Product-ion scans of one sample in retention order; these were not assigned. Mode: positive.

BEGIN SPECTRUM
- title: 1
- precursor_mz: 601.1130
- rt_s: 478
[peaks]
m/z 149.024; ab 5.9
m/z 171.005; ab 3.7
m/z 207.066; ab 21.3
m/z 208.065; ab 1.2
m/z 229.047; ab 100.0
m/z 230.049; ab 5.9
m/z 230.060; ab 2.1
m/z 413.125; ab 1.9
m/z 435.105; ab 5.0
m/z 435.123; ab 1.1
END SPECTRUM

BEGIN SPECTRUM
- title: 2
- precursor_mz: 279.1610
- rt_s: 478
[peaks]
m/z 91.054; ab 1.8
m/z 95.052; ab 2.2
m/z 107.006; ab 1.0
m/z 109.104; ab 1.1
m/z 129.065; ab 1.1
m/z 133.105; ab 1.3
m/z 151.116; ab 1.4
m/z 154.078; ab 1.4
m/z 155.088; ab 1.2
m/z 158.119; ab 2.9
m/z 173.047; ab 1.3
m/z 173.056; ab 2.8
m/z 174.059; ab 1.2
m/z 181.093; ab 1.2
m/z 201.047; ab 100.0
m/z 202.051; ab 12.2
m/z 202.059; ab 4.0
m/z 222.127; ab 2.2
m/z 236.143; ab 1.5
m/z 262.083; ab 1.1
END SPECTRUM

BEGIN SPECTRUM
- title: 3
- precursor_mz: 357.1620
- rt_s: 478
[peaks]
m/z 117.072; ab 1.8
m/z 119.082; ab 2.2
m/z 121.100; ab 6.8
m/z 133.100; ab 2.8
m/z 135.081; ab 4.2
m/z 135.116; ab 2.3
m/z 137.095; ab 1.6
m/z 149.094; ab 2.1
m/z 149.104; ab 5.3
m/z 149.133; ab 10.8
m/z 159.115; ab 8.2
m/z 177.128; ab 90.8
m/z 178.131; ab 7.5
m/z 187.115; ab 7.5
m/z 188.117; ab 1.9
m/z 205.122; ab 100.0
m/z 206.126; ab 12.7
m/z 219.136; ab 4.5
m/z 233.116; ab 4.4
m/z 237.146; ab 3.6
m/z 265.145; ab 6.8
m/z 317.173; ab 1.6
END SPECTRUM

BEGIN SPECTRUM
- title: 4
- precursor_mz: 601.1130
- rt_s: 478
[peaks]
m/z 149.024; ab 5.7
m/z 171.008; ab 1.7
m/z 207.066; ab 23.0
m/z 208.070; ab 1.1
m/z 229.047; ab 100.0
m/z 230.050; ab 5.7
m/z 230.062; ab 1.3
m/z 355.082; ab 1.5
m/z 413.122; ab 4.1
m/z 414.124; ab 1.0
m/z 435.103; ab 4.6
END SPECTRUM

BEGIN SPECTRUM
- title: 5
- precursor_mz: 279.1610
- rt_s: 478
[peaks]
m/z 81.068; ab 1.8
m/z 95.053; ab 1.4
m/z 121.109; ab 1.6
m/z 130.077; ab 1.0
m/z 131.084; ab 1.0
m/z 145.111; ab 1.4
m/z 154.086; ab 1.0
m/z 171.030; ab 2.4
m/z 173.050; ab 3.4
m/z 179.008; ab 1.3
m/z 192.074; ab 2.6
m/z 195.105; ab 1.0
m/z 196.109; ab 1.3
m/z 201.046; ab 100.0
m/z 202.051; ab 11.8
m/z 233.075; ab 1.4
END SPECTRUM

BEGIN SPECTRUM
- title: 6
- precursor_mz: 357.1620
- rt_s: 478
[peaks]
m/z 107.087; ab 4.2
m/z 119.086; ab 3.0
m/z 121.098; ab 2.1
m/z 121.105; ab 2.4
m/z 131.091; ab 1.5
m/z 135.082; ab 6.1
m/z 149.094; ab 2.9
m/z 149.132; ab 8.3
m/z 159.119; ab 7.4
m/z 177.128; ab 86.1
m/z 178.136; ab 5.6
m/z 187.110; ab 3.3
m/z 187.120; ab 3.2
m/z 205.123; ab 100.0
m/z 206.130; ab 12.4
m/z 215.109; ab 1.5
m/z 219.140; ab 2.2
m/z 224.078; ab 1.5
m/z 233.117; ab 4.6
m/z 237.145; ab 6.1
m/z 237.157; ab 4.3
m/z 265.144; ab 3.3
END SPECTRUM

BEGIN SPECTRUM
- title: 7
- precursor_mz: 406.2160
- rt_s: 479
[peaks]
m/z 177.128; ab 19.9
m/z 205.122; ab 77.2
m/z 206.125; ab 6.2
m/z 215.107; ab 1.1
m/z 219.142; ab 1.5
m/z 233.120; ab 11.5
m/z 234.125; ab 1.2
m/z 237.148; ab 27.7
m/z 238.151; ab 3.0
m/z 265.143; ab 100.0
m/z 266.147; ab 12.1
m/z 269.175; ab 11.0
m/z 269.190; ab 1.6
m/z 297.167; ab 4.6
m/z 329.196; ab 1.3
END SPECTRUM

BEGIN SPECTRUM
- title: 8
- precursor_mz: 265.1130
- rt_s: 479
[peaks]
m/z 91.056; ab 19.6
m/z 93.072; ab 14.4
m/z 107.084; ab 36.1
m/z 107.093; ab 14.7
m/z 119.089; ab 18.5
m/z 121.066; ab 28.1
m/z 121.104; ab 18.9
m/z 131.086; ab 33.8
m/z 133.101; ab 23.3
m/z 135.080; ab 53.9
m/z 135.087; ab 15.9
m/z 135.117; ab 12.9
m/z 144.091; ab 14.8
m/z 144.105; ab 14.2
m/z 149.094; ab 35.8
m/z 149.102; ab 20.8
m/z 149.133; ab 35.9
m/z 159.117; ab 66.2
m/z 177.128; ab 100.0
m/z 187.114; ab 13.9
m/z 194.106; ab 13.3
m/z 205.123; ab 31.3
END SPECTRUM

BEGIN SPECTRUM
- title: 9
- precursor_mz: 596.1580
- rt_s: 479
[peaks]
m/z 149.023; ab 23.4
m/z 150.028; ab 1.2
m/z 207.065; ab 100.0
m/z 208.069; ab 7.1
m/z 355.083; ab 8.4
m/z 355.099; ab 1.3
m/z 356.082; ab 1.5
m/z 413.123; ab 22.3
m/z 414.127; ab 5.1
m/z 561.143; ab 9.1
m/z 562.150; ab 2.4
END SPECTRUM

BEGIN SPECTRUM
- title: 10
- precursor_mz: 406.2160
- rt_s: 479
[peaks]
m/z 149.136; ab 1.1
m/z 177.127; ab 21.1
m/z 178.128; ab 1.7
m/z 187.112; ab 1.2
m/z 205.122; ab 91.7
m/z 206.126; ab 6.5
m/z 209.156; ab 1.2
m/z 219.136; ab 1.2
m/z 219.146; ab 1.4
m/z 233.119; ab 14.8
m/z 234.122; ab 1.6
m/z 237.150; ab 30.5
m/z 238.147; ab 1.4
m/z 238.155; ab 2.4
m/z 265.143; ab 100.0
m/z 266.147; ab 12.2
m/z 269.176; ab 10.1
m/z 270.179; ab 2.7
m/z 297.173; ab 5.4
m/z 329.193; ab 1.2
m/z 357.191; ab 1.2
END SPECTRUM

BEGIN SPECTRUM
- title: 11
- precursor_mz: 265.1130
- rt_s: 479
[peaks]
m/z 91.053; ab 16.8
m/z 93.070; ab 29.0
m/z 105.073; ab 20.0
m/z 107.083; ab 26.5
m/z 107.090; ab 46.5
m/z 119.086; ab 25.3
m/z 121.064; ab 21.4
m/z 121.103; ab 45.1
m/z 129.071; ab 13.9
m/z 131.086; ab 58.4
m/z 135.079; ab 69.7
m/z 144.092; ab 26.8
m/z 149.021; ab 15.3
m/z 149.093; ab 28.8
m/z 149.101; ab 25.6
m/z 149.134; ab 57.4
m/z 159.119; ab 61.9
m/z 177.126; ab 100.0
m/z 187.112; ab 20.9
m/z 205.125; ab 60.3
m/z 222.127; ab 18.1
m/z 237.152; ab 14.3
END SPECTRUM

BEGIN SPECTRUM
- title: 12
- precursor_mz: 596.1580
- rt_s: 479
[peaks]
m/z 149.024; ab 22.7
m/z 207.065; ab 100.0
m/z 208.068; ab 7.9
m/z 355.072; ab 3.0
m/z 355.086; ab 6.1
m/z 356.084; ab 1.5
m/z 413.125; ab 19.8
m/z 414.123; ab 3.3
m/z 561.128; ab 3.0
m/z 561.145; ab 5.2
m/z 562.144; ab 1.7
END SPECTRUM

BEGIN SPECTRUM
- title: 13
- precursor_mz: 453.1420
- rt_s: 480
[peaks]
m/z 130.052; ab 32.6
m/z 160.088; ab 50.0
m/z 174.091; ab 31.4
m/z 192.111; ab 82.6
m/z 197.066; ab 31.4
m/z 227.084; ab 39.5
m/z 233.084; ab 40.7
m/z 234.083; ab 46.5
m/z 242.213; ab 57.0
m/z 260.071; ab 58.2
m/z 263.032; ab 37.2
m/z 280.154; ab 53.5
m/z 283.128; ab 45.4
m/z 300.678; ab 40.7
m/z 311.262; ab 39.5
m/z 337.242; ab 40.7
m/z 371.219; ab 43.0
m/z 393.258; ab 55.4
m/z 405.170; ab 38.4
m/z 409.153; ab 33.7
m/z 413.241; ab 100.0
m/z 415.204; ab 67.4
END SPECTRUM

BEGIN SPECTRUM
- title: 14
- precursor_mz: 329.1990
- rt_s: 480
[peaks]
m/z 105.069; ab 2.5
m/z 119.090; ab 3.6
m/z 121.100; ab 5.3
m/z 121.109; ab 3.1
m/z 135.081; ab 8.2
m/z 135.088; ab 6.2
m/z 149.100; ab 4.1
m/z 149.132; ab 10.1
m/z 159.119; ab 8.9
m/z 159.126; ab 3.8
m/z 177.128; ab 100.0
m/z 178.127; ab 4.4
m/z 178.134; ab 6.2
m/z 187.112; ab 6.3
m/z 205.122; ab 72.1
m/z 206.129; ab 2.9
m/z 219.131; ab 2.5
m/z 219.140; ab 3.1
m/z 237.153; ab 3.5
m/z 271.101; ab 2.6
m/z 289.160; ab 3.9
m/z 312.266; ab 2.6
END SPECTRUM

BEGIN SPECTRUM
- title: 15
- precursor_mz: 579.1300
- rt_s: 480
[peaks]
m/z 135.092; ab 1.5
m/z 149.024; ab 49.9
m/z 150.024; ab 1.5
m/z 150.032; ab 1.4
m/z 171.049; ab 1.2
m/z 190.071; ab 1.4
m/z 207.065; ab 100.0
m/z 208.068; ab 4.3
m/z 208.079; ab 2.1
m/z 297.033; ab 1.7
m/z 297.047; ab 1.5
m/z 355.079; ab 4.0
m/z 355.093; ab 6.3
m/z 356.089; ab 1.7
m/z 357.120; ab 1.4
m/z 413.126; ab 10.9
m/z 414.124; ab 5.0
m/z 506.547; ab 2.9
m/z 519.318; ab 1.2
m/z 548.292; ab 1.3
m/z 561.130; ab 2.2
m/z 561.315; ab 1.3
END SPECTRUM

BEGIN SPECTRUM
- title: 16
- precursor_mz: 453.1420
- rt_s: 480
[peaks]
m/z 109.109; ab 69.7
m/z 150.014; ab 49.6
m/z 159.090; ab 99.2
m/z 170.109; ab 66.6
m/z 174.094; ab 46.5
m/z 175.082; ab 65.1
m/z 179.103; ab 46.5
m/z 216.990; ab 51.1
m/z 225.145; ab 46.5
m/z 229.071; ab 72.8
m/z 233.133; ab 51.1
m/z 251.121; ab 46.5
m/z 277.139; ab 48.0
m/z 302.126; ab 51.1
m/z 307.147; ab 55.8
m/z 386.890; ab 44.9
m/z 387.110; ab 41.8
m/z 391.241; ab 44.9
m/z 395.223; ab 69.7
m/z 409.202; ab 49.6
m/z 412.239; ab 100.0
m/z 412.257; ab 77.5
END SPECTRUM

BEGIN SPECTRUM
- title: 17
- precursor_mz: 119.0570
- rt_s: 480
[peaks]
m/z 63.025; ab 5.6
m/z 77.033; ab 8.0
m/z 77.040; ab 48.4
m/z 78.046; ab 13.3
m/z 91.053; ab 100.0
m/z 91.060; ab 26.8
m/z 102.044; ab 5.6
m/z 103.054; ab 53.7
m/z 104.060; ab 16.6
m/z 104.064; ab 31.3
m/z 115.055; ab 39.5
m/z 117.069; ab 14.2
m/z 117.078; ab 7.4
END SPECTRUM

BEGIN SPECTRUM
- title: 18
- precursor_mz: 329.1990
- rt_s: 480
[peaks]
m/z 95.092; ab 1.6
m/z 121.101; ab 10.0
m/z 131.091; ab 5.6
m/z 133.101; ab 1.6
m/z 135.082; ab 5.7
m/z 149.097; ab 4.9
m/z 149.132; ab 9.8
m/z 150.139; ab 2.6
m/z 159.115; ab 7.8
m/z 177.128; ab 100.0
m/z 178.128; ab 7.3
m/z 178.137; ab 5.2
m/z 187.105; ab 6.5
m/z 187.119; ab 3.5
m/z 203.107; ab 1.7
m/z 205.123; ab 67.7
m/z 206.130; ab 8.1
m/z 219.136; ab 2.5
m/z 237.144; ab 9.4
m/z 265.135; ab 2.2
m/z 281.065; ab 2.7
m/z 312.281; ab 1.8
END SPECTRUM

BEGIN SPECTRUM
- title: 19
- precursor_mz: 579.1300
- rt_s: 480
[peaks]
m/z 112.117; ab 1.5
m/z 121.030; ab 1.8
m/z 149.023; ab 33.5
m/z 150.019; ab 1.3
m/z 150.024; ab 3.0
m/z 189.054; ab 1.7
m/z 207.067; ab 100.0
m/z 208.066; ab 3.2
m/z 208.072; ab 1.4
m/z 247.107; ab 1.3
m/z 249.191; ab 1.4
m/z 287.082; ab 1.1
m/z 288.132; ab 1.3
m/z 297.034; ab 1.2
m/z 350.667; ab 2.3
m/z 355.081; ab 7.5
m/z 395.113; ab 1.8
m/z 413.121; ab 11.3
m/z 432.156; ab 1.5
m/z 472.136; ab 1.4
m/z 544.317; ab 1.4
m/z 561.134; ab 4.1
END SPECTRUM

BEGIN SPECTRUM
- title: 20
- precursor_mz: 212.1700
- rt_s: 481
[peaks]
m/z 55.054; ab 1.8
m/z 74.060; ab 3.5
m/z 83.083; ab 4.1
m/z 84.079; ab 1.8
m/z 84.961; ab 4.8
m/z 86.099; ab 4.4
m/z 88.076; ab 28.5
m/z 88.957; ab 5.0
m/z 94.067; ab 2.2
m/z 102.090; ab 3.7
m/z 120.066; ab 2.0
m/z 130.064; ab 1.8
m/z 130.074; ab 2.0
m/z 130.124; ab 100.0
m/z 131.122; ab 5.7
m/z 156.089; ab 2.0
m/z 168.095; ab 2.8
m/z 170.108; ab 2.1
m/z 183.087; ab 2.2
m/z 185.119; ab 2.6
m/z 196.111; ab 2.2
m/z 197.081; ab 1.8
END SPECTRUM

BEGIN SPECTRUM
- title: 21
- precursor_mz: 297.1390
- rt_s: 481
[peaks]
m/z 79.055; ab 4.3
m/z 105.069; ab 5.8
m/z 107.089; ab 5.2
m/z 121.093; ab 5.2
m/z 121.103; ab 6.8
m/z 133.075; ab 5.6
m/z 135.080; ab 14.8
m/z 135.090; ab 5.6
m/z 149.086; ab 11.2
m/z 149.097; ab 5.1
m/z 149.137; ab 25.2
m/z 150.094; ab 8.8
m/z 150.099; ab 4.5
m/z 159.113; ab 11.7
m/z 159.124; ab 8.5
m/z 163.108; ab 7.0
m/z 177.129; ab 100.0
m/z 178.125; ab 6.0
m/z 205.123; ab 46.4
m/z 206.100; ab 4.2
m/z 206.131; ab 6.5
m/z 254.075; ab 4.6
END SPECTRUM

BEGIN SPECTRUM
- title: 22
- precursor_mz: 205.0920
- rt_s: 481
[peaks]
m/z 79.052; ab 16.4
m/z 91.055; ab 69.3
m/z 91.063; ab 22.4
m/z 93.070; ab 54.4
m/z 94.080; ab 23.0
m/z 95.094; ab 23.8
m/z 105.070; ab 49.8
m/z 107.083; ab 40.2
m/z 107.091; ab 55.6
m/z 115.054; ab 23.3
m/z 117.069; ab 31.7
m/z 119.085; ab 100.0
m/z 121.103; ab 37.8
m/z 129.067; ab 31.7
m/z 129.076; ab 40.5
m/z 131.084; ab 33.1
m/z 135.115; ab 17.5
m/z 144.092; ab 15.9
m/z 145.104; ab 20.1
m/z 149.093; ab 20.8
m/z 159.118; ab 34.4
m/z 162.103; ab 15.6
END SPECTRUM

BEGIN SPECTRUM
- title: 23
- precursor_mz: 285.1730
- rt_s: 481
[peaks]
m/z 97.108; ab 38.5
m/z 143.086; ab 28.6
m/z 144.054; ab 27.5
m/z 146.095; ab 47.2
m/z 151.118; ab 46.1
m/z 161.119; ab 33.0
m/z 173.106; ab 43.9
m/z 174.128; ab 100.0
m/z 183.113; ab 36.3
m/z 186.069; ab 34.1
m/z 190.159; ab 29.7
m/z 200.146; ab 27.5
m/z 202.124; ab 29.7
m/z 214.160; ab 40.7
m/z 226.058; ab 28.6
m/z 226.249; ab 30.8
m/z 226.901; ab 27.5
m/z 242.089; ab 48.3
m/z 243.198; ab 61.6
m/z 244.119; ab 29.7
m/z 244.196; ab 42.9
m/z 268.037; ab 26.4
END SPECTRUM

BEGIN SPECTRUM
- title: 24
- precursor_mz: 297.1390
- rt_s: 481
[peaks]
m/z 105.070; ab 6.6
m/z 107.093; ab 8.0
m/z 119.089; ab 4.8
m/z 121.065; ab 5.9
m/z 121.099; ab 18.1
m/z 121.110; ab 4.8
m/z 131.080; ab 4.5
m/z 135.081; ab 18.7
m/z 149.085; ab 4.8
m/z 149.095; ab 14.9
m/z 149.132; ab 16.4
m/z 159.118; ab 15.6
m/z 160.124; ab 7.6
m/z 163.114; ab 11.0
m/z 169.107; ab 5.6
m/z 177.130; ab 100.0
m/z 178.139; ab 4.1
m/z 187.111; ab 9.6
m/z 205.120; ab 32.0
m/z 205.131; ab 27.6
m/z 206.127; ab 6.2
m/z 280.204; ab 4.8
END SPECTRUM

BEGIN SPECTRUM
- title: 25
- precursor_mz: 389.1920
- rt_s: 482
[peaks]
m/z 119.093; ab 13.2
m/z 135.087; ab 13.5
m/z 159.128; ab 10.9
m/z 169.068; ab 11.3
m/z 178.136; ab 19.4
m/z 183.117; ab 23.7
m/z 193.089; ab 39.9
m/z 194.089; ab 13.0
m/z 203.101; ab 19.7
m/z 205.120; ab 100.0
m/z 206.132; ab 18.0
m/z 233.124; ab 12.4
m/z 251.085; ab 13.2
m/z 251.135; ab 14.6
m/z 254.101; ab 10.7
m/z 265.138; ab 31.6
m/z 265.153; ab 42.8
m/z 296.104; ab 11.3
m/z 304.132; ab 12.1
m/z 331.192; ab 62.0
m/z 360.123; ab 28.7
m/z 389.192; ab 28.7
END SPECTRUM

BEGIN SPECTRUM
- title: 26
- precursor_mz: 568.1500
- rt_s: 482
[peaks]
m/z 133.112; ab 1.2
m/z 162.059; ab 1.7
m/z 184.069; ab 1.3
m/z 184.077; ab 1.3
m/z 261.104; ab 1.6
m/z 275.220; ab 1.9
m/z 284.093; ab 1.5
m/z 289.105; ab 1.8
m/z 311.083; ab 2.0
m/z 312.089; ab 7.9
m/z 315.083; ab 1.5
m/z 316.128; ab 1.3
m/z 320.126; ab 1.7
m/z 328.084; ab 15.9
m/z 329.085; ab 2.2
m/z 329.101; ab 1.8
m/z 343.107; ab 2.0
m/z 359.100; ab 100.0
m/z 360.103; ab 19.6
m/z 412.734; ab 1.8
m/z 452.139; ab 1.2
m/z 506.130; ab 2.5
END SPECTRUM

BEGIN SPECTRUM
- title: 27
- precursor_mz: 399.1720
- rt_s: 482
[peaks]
m/z 103.059; ab 22.4
m/z 135.087; ab 22.4
m/z 173.059; ab 19.0
m/z 206.096; ab 50.3
m/z 217.120; ab 21.2
m/z 235.179; ab 17.3
m/z 267.125; ab 22.9
m/z 281.121; ab 21.6
m/z 281.136; ab 25.7
m/z 297.133; ab 69.2
m/z 298.111; ab 18.4
m/z 298.185; ab 27.9
m/z 325.333; ab 17.3
m/z 327.137; ab 42.1
m/z 328.152; ab 23.5
m/z 333.690; ab 24.6
m/z 343.137; ab 25.7
m/z 358.201; ab 38.6
m/z 359.223; ab 22.9
m/z 370.134; ab 17.9
m/z 382.143; ab 48.2
m/z 399.166; ab 100.0
END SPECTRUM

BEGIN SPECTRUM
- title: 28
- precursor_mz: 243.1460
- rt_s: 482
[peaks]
m/z 79.056; ab 38.1
m/z 95.085; ab 32.3
m/z 97.102; ab 37.7
m/z 105.035; ab 40.7
m/z 109.100; ab 55.3
m/z 109.108; ab 47.6
m/z 119.068; ab 28.2
m/z 123.121; ab 100.0
m/z 129.083; ab 34.7
m/z 131.088; ab 27.6
m/z 137.134; ab 29.1
m/z 143.972; ab 25.2
m/z 159.091; ab 27.0
m/z 183.005; ab 37.1
m/z 187.155; ab 24.0
m/z 201.111; ab 26.3
m/z 202.082; ab 33.8
m/z 216.080; ab 73.7
m/z 216.088; ab 32.0
m/z 223.190; ab 37.1
m/z 225.026; ab 24.0
m/z 228.081; ab 53.7
END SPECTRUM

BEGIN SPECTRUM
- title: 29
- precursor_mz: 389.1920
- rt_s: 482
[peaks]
m/z 101.035; ab 9.9
m/z 121.100; ab 14.1
m/z 144.041; ab 11.7
m/z 162.095; ab 9.9
m/z 177.126; ab 54.9
m/z 177.140; ab 14.3
m/z 190.091; ab 11.1
m/z 193.085; ab 23.7
m/z 203.104; ab 20.4
m/z 204.075; ab 13.3
m/z 205.122; ab 76.3
m/z 205.133; ab 19.5
m/z 206.122; ab 31.7
m/z 214.085; ab 9.1
m/z 233.116; ab 9.5
m/z 237.156; ab 15.8
m/z 251.126; ab 25.1
m/z 261.156; ab 11.1
m/z 265.141; ab 24.5
m/z 323.173; ab 14.3
m/z 331.189; ab 100.0
m/z 389.194; ab 19.6
END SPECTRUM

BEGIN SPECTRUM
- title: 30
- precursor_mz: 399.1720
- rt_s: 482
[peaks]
m/z 71.084; ab 33.6
m/z 106.090; ab 29.1
m/z 107.084; ab 30.0
m/z 165.089; ab 31.8
m/z 169.037; ab 30.9
m/z 206.097; ab 100.0
m/z 207.070; ab 45.4
m/z 223.104; ab 39.0
m/z 225.047; ab 49.0
m/z 243.008; ab 44.5
m/z 249.163; ab 30.9
m/z 272.160; ab 42.7
m/z 281.131; ab 40.9
m/z 283.114; ab 69.9
m/z 296.071; ab 49.0
m/z 297.131; ab 36.7
m/z 297.140; ab 52.2
m/z 321.163; ab 30.0
m/z 327.134; ab 35.4
m/z 328.150; ab 52.7
m/z 359.212; ab 30.0
m/z 363.222; ab 42.0
END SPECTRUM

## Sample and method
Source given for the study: cover crops
Preparation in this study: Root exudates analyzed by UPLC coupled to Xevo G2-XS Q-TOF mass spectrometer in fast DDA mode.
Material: root exudate
Study: CoverCrop RootExudates LCMS/MS DDA
